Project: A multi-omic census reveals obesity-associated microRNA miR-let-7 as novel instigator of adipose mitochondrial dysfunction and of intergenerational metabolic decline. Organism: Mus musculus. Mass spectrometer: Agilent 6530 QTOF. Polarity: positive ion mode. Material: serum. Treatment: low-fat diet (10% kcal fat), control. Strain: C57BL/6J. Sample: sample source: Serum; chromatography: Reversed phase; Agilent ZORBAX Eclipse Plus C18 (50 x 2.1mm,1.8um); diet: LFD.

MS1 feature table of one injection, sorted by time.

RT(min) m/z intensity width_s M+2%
5.55 623.244 4.1e3 1 -
5.55 285.135 1.4e3 2 -
5.55 177.110 1.4e3 3 -
5.56 203.069 1.5e3 2 -
5.57 222.086 8.9e2 1 -
5.59 351.141 3.6e3 2 -
5.60 226.145 3.9e3 1 -
5.60 200.126 1.1e3 2 -
5.60 300.199 7.0e2 1 -
5.61 395.167 2.5e3 3 -
5.61 575.273 7.2e2 2 -
5.62 535.309 2.7e3 2 -
5.62 439.189 2.0e3 4 -
5.62 249.113 9.2e2 3 -
5.62 617.294 1.9e3 2 -
5.62 374.100 1.0e3 1 -
5.62 227.139 9.7e2 2 -
5.62 579.333 9.5e2 2 -
5.62 294.139 9.4e2 6 -
5.63 358.127 3.1e3 2 -
5.63 211.133 4.1e3 2 -
5.63 229.143 3.5e3 2 -
5.63 483.214 1.5e3 4 -
5.63 645.340 1.5e3 3 -
5.63 283.063 8.9e2 2 -
5.64 293.136 4.3e3 8 -
5.64 478.266 2.6e3 3 -
5.64 684.415 2.5e3 2 -
5.64 165.088 8.4e2 1 -
5.64 522.292 2.2e3 2 -
5.64 121.141 1.4e3 3 -
5.64 367.178 1.0e3 4 -
5.64 121.166 7.9e2 3 -
5.65 527.236 1.0e3 3 -
5.65 217.089 9.9e2 2 -
5.65 571.259 7.7e2 3 -
5.65 367.172 1.4e3 5 -
5.65 249.111 1.4e3 4 -
5.65 566.313 8.8e2 2 -
5.65 419.312 8.2e2 4 -
5.66 255.195 2.3e3 2 -
5.66 191.104 2.1e3 3 -
5.66 169.123 1.6e3 4 -
5.67 169.119 1.9e3 2 -
5.67 329.157 1.5e3 2 -
5.67 109.099 1.0e3 3 -
5.67 130.049 9.7e2 3 -
5.67 151.109 8.5e2 6 -
5.68 205.086 1.1e3 2 -
5.69 314.305 1.5e3 2 -
5.69 266.170 7.5e2 3 -
5.69 406.201 4.3e3 2 -
5.70 143.035 1.2e3 3 -
5.71 230.249 3.6e3 2 -
5.71 355.263 2.1e3 2 -
5.71 151.112 9.7e2 4 -
5.71 483.200 7.5e2 4 -
5.73 290.268 3.9e3 2 -
5.73 307.153 3.3e3 2 -
5.73 456.331 2.0e3 1 -
5.73 534.316 1.5e3 2 -
5.73 224.127 1.2e3 2 -
5.73 249.112 9.1e2 2 -
5.73 147.079 8.5e2 2 -
5.73 129.067 7.4e2 2 -
5.74 267.162 9.8e2 2 -
5.74 106.085 8.9e2 8 -
5.74 571.248 7.5e2 6 -
5.74 512.334 1.6e3 3 -
5.75 527.225 9.5e2 5 -
5.75 236.160 1.1e3 4 -
5.76 315.182 7.2e2 6 -
5.76 214.179 7.1e2 4 -
5.77 101.076 1.2e3 5 -
5.77 437.180 1.0e3 2 -
5.77 105.954 9.7e2 10 -
5.77 121.169 8.6e2 6 -
5.77 476.248 7.3e2 2 -
5.77 97.969 6.9e2 11 -
5.78 249.107 1.0e3 2 -
5.78 321.187 7.4e2 4 -
5.78 272.258 7.0e2 4 -
5.78 141.958 2.8e3 37 -
5.79 320.186 2.9e3 4 -
5.79 227.128 7.7e2 4 -
5.79 97.968 7.3e2 6 -
5.80 200.237 2.1e3 2 -
5.81 277.142 1.1e3 6 -
5.81 288.288 2.6e3 2 -
5.81 244.265 1.9e3 3 -
5.81 293.139 1.4e3 8 -
5.81 223.987 8.0e2 3 -
5.81 81.521 8.0e2 5 -
5.82 244.262 1.8e3 2 -
5.82 345.276 1.4e3 2 -
5.82 483.200 7.0e2 3 -
5.83 419.317 1.4e3 6 -
5.83 213.146 1.0e3 3 -
5.83 271.156 1.0e3 2 -
5.83 213.149 1.1e3 3 -
5.83 223.167 1.0e3 3 -
5.84 184.986 7.0e2 2 -
5.84 89.507 2.1e3 10 -
5.84 260.130 1.6e3 1 -
5.84 381.187 1.3e3 11 -
5.84 228.264 7.2e2 2 -
5.85 304.284 4.3e3 2 -
5.85 272.259 2.4e3 2 -
5.85 257.174 2.1e3 2 -
5.85 322.143 1.0e3 2 -
5.85 279.156 9.2e2 2 -
5.85 420.257 1.3e3 6 -
5.86 214.253 2.5e3 2 -
5.86 276.159 1.3e3 5 -
5.86 389.271 2.7e3 2 -
5.86 353.247 1.6e3 2 -
5.86 371.254 9.8e2 2 -
5.87 373.273 3.4e3 2 -
5.87 240.231 1.8e3 2 -
5.87 299.111 1.8e3 2 -
5.87 376.231 1.4e3 3 -
5.88 381.247 3.1e3 2 -
5.88 320.188 9.0e2 3 -
5.89 274.200 1.0e3 3 -
5.89 158.961 7.1e2 10 -
5.90 223.991 8.4e2 6 -
5.91 125.986 1.2e3 16 -
5.91 515.139 1.0e3 2 -
5.91 471.179 8.7e2 3 -
5.92 616.178 2.6e3 3 -
5.93 352.226 1.5e3 2 -
5.94 121.139 1.5e3 11 -
5.94 182.984 1.9e3 10 -
5.94 420.312 1.1e3 2 -
5.95 199.169 1.3e3 3 -
5.96 274.200 1.9e3 2 -
5.96 237.148 7.6e2 6 -
5.97 274.144 3.8e3 3 -
5.97 537.187 1.8e3 2 -
5.97 575.148 1.2e3 4 -
5.97 276.158 9.4e2 2 -
5.97 277.142 8.2e2 3 -
5.97 240.160 3.3e3 3 -
5.97 213.146 1.6e3 2 -
5.97 515.201 1.6e3 5 -
5.97 575.141 1.3e3 3 -
5.98 213.144 1.4e3 2 -
5.99 339.179 1.4e3 2 -
5.99 515.207 1.4e3 4 -
5.99 158.961 7.0e2 8 -
5.99 492.278 2.6e3 2 -
5.99 317.196 1.8e3 2 -
5.99 261.118 1.1e3 2 -
5.99 223.988 9.0e2 21 -
6.00 272.187 1.4e3 2 -
6.00 223.097 1.3e3 3 -
6.01 149.022 9.0e2 2 -
6.02 223.169 3.0e3 2 -
6.02 381.128 1.2e3 1 -
6.02 368.207 1.0e3 7 -
6.02 258.279 1.4e3 2 -
6.02 333.206 7.2e2 5 -
6.03 263.129 2.8e3 2 -
6.03 581.213 1.9e3 4 -
6.03 337.107 1.3e3 2 -
6.03 271.156 1.2e3 11 -
6.03 395.204 7.7e2 4 -
6.03 576.266 7.5e2 3 -
6.03 133.097 7.3e2 2 -
6.03 619.169 2.5e3 4 -
6.03 318.298 1.3e3 3 -
6.03 221.154 8.7e2 4 -
6.03 560.227 7.2e2 3 -
6.04 121.173 9.1e2 8 -
6.04 605.211 8.5e2 4 -
6.05 524.370 1.4e3 30 -
6.05 293.134 9.6e2 3 -
6.05 231.140 2.1e3 2 -
6.05 121.139 1.6e3 7 -
6.06 289.142 1.5e3 2 -
6.06 274.146 1.9e3 2 -
6.06 302.138 1.7e3 2 -
6.06 247.132 7.9e2 3 -
6.06 500.375 7.4e2 5 -
6.06 332.210 7.3e2 4 -
6.07 625.239 3.2e3 3 -
6.07 663.195 2.1e3 4 -
6.07 294.240 2.3e3 3 -
6.07 378.239 2.0e3 2 -
6.07 620.279 1.7e3 3 -
6.07 395.207 8.1e2 3 -
6.08 310.213 8.7e2 2 -
6.10 279.098 2.1e3 2 -
6.10 114.067 1.5e3 22 -
6.10 707.222 1.2e3 3 -
6.10 206.150 1.8e3 2 -
6.10 136.048 1.1e3 5 -
6.11 669.265 4.0e3 2 -
6.11 222.170 3.6e3 2 -
6.11 270.318 2.4e3 2 -
